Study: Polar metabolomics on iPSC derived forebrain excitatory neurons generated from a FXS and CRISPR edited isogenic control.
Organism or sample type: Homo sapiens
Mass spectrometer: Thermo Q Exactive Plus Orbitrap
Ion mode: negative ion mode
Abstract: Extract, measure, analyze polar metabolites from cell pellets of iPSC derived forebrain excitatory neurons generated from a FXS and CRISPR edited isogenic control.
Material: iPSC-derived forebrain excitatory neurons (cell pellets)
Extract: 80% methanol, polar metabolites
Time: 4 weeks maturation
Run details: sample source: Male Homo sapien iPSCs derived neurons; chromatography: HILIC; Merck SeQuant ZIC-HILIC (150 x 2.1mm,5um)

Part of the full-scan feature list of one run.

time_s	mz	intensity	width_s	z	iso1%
552	151.061	5.3e4	16	-	-
552	218.068	5.1e4	35	-	-
552	137.046	5.0e4	16	-	-
552	212.057	4.8e4	16	-	-
552	218.104	4.7e4	36	-	-
552	172.070	4.3e4	29	-	-
552	76.003	4.3e4	9	-	-
552	254.105	4.2e4	4	-	-
552	115.029	4.1e4	33	-	-
552	219.088	4.0e4	9	-	-
552	135.944	3.8e4	20	-	-
552	126.019	3.7e4	16	-	-
552	115.050	3.6e4	10	-	-
552	242.944	3.5e4	15	-	-
554	98.966	5.9e4	30	-	-
554	93.044	5.1e4	30	-	-
554	215.093	4.7e4	23	-	-
554	117.054	3.6e4	6	-	-
554	576.161	3.9e4	12	1	18
555	426.023	1.5e5	14	-	-
555	487.101	7.7e4	10	1	15
555	103.039	6.5e4	38	-	-
555	393.095	5.1e4	10	1	15
555	308.099	3.9e4	10	-	-
555	276.073	3.6e4	9	-	-
555	429.058	7.3e4	10	1	11
555	415.077	6.9e4	10	1	9
555	428.027	5.5e4	13	1	12
557	232.083	6.9e4	13	-	-
557	165.091	6.8e4	38	-	-
557	273.038	3.8e4	13	-	-
558	73.028	1.4e5	36	-	-
558	192.017	1.0e5	12	-	-
558	177.040	6.9e4	32	-	-
558	421.065	5.8e4	8	-	-
558	122.024	5.8e4	117	-	-
558	120.980	5.6e4	12	-	-
558	604.131	3.9e4	10	1	13
559	232.010	1.8e5	12	1	2
559	74.992	8.2e4	37	-	-
559	189.003	7.7e4	7	-	-
559	113.054	5.7e4	14	-	-
560	613.141	8.7e4	10	1	23
560	302.534	6.0e4	12	2	33
561	168.990	1.3e5	10	-	-
561	233.078	9.9e4	10	-	-
561	165.018	6.6e4	40	-	-
561	246.968	5.7e4	6	-	-
561	140.071	4.4e4	32	-	-
561	167.107	3.7e4	17	-	-
561	258.038	6.1e4	9	-	-
562	203.067	1.5e5	10	-	-
562	272.003	4.6e4	12	-	-
562	174.946	4.5e4	13	-	-
564	165.040	6.4e4	39	-	-
564	628.058	4.4e4	13	1	21
565	116.927	1.1e5	20	-	-
565	229.083	8.4e4	18	-	-
565	99.007	7.5e4	28	-	-
565	110.071	4.1e4	33	-	-
567	74.992	9.8e4	23	-	-
567	154.946	9.6e4	10	-	-
567	162.959	5.7e4	13	-	-
567	90.932	4.6e4	32	-	-
567	83.012	4.1e4	32	-	-
568	172.957	2.2e5	10	-	-
568	111.008	1.5e5	20	-	-
568	135.019	7.4e4	29	-	-
568	156.942	5.4e4	12	-	-
568	126.030	4.1e4	13	-	-
568	194.905	3.8e4	20	-	-
568	135.038	3.8e4	10	-	-
568	211.097	3.8e4	33	-	-
570	173.008	2.0e5	15	-	-
570	167.057	4.5e4	28	-	-
570	187.073	4.1e4	9	-	-
570	278.013	5.8e4	8	-	-
571	200.093	9.8e4	42	-	-
571	132.867	4.8e4	38	-	-
571	181.051	3.7e4	6	-	-
571	201.986	3.5e4	6	-	-
571	409.060	2.0e5	6	1	12
573	72.992	1.9e5	9	-	-
573	145.013	1.9e5	13	-	-
573	119.024	1.6e5	43	-	-
573	158.046	1.3e5	40	-	-
573	135.030	9.3e4	15	-	-
573	174.078	8.8e4	22	-	-
573	205.072	7.3e4	42	-	-
573	193.072	6.6e4	20	-	-
573	193.043	6.1e4	7	-	-
573	297.009	5.4e4	7	-	-
573	185.046	5.4e4	16	-	-
573	79.029	4.9e4	22	-	-
573	115.014	4.8e4	26	-	-
573	189.041	4.7e4	29	-	-
573	149.054	4.7e4	39	-	-
573	186.066	4.6e4	16	-	-
573	215.068	4.3e4	9	-	-
573	212.057	4.0e4	16	-	-
